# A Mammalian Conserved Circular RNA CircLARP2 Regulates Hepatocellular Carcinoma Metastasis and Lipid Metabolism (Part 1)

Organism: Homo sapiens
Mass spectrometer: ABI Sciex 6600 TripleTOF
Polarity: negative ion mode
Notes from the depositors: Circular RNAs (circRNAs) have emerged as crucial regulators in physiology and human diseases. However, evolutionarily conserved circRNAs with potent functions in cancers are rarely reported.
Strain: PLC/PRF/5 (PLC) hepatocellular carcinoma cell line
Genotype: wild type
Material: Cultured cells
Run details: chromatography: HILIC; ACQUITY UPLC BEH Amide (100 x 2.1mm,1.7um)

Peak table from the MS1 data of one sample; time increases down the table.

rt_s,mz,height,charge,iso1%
1024,1121.924,1.1e6,1,71
1024,714.505,2.0e5,2,93
1024,727.514,1.9e5,2,70
1024,229.938,1.1e5,-,-
1024,949.753,1.1e5,-,-
1025,1069.893,9.1e5,1,72
1025,1482.044,5.4e5,1,83
1025,1189.912,1.9e5,1,66
1025,1137.880,1.9e5,1,63
1025,1035.887,9.5e4,1,50
1025,1086.882,9.2e4,1,78
1026,1163.897,3.8e5,1,72
1027,1231.883,1.2e5,1,92
1029,1418.016,1.0e6,1,86
1029,1445.035,7.7e5,1,47
1029,1466.016,2.4e5,1,88
1030,1470.048,3.5e5,1,91
1030,306.920,2.5e5,-,-
1030,303.914,1.2e5,-,-
1032,384.937,4.1e5,1,8
1032,238.932,2.5e5,-,-
1032,452.925,2.1e5,-,-
1032,446.907,1.3e5,-,-
1032,374.908,1.3e5,-,-
1032,300.903,1.2e5,-,-
1032,332.923,1.2e5,-,-
1032,232.915,1.0e5,-,-
1032,368.891,1.0e5,-,-
1032,240.929,9.8e4,-,-
1032,520.912,9.7e4,-,-
1032,308.917,9.2e4,-,-
1033,310.932,5.6e5,1,7
1033,1177.913,1.1e5,1,85
1033,1135.941,1.0e5,1,69
1034,1109.925,5.6e5,1,73
1035,1083.909,3.0e5,1,64
1037,875.738,9.4e5,1,63
1037,901.754,8.3e5,1,68
1037,849.722,2.2e5,1,73
1037,865.709,1.6e5,1,71
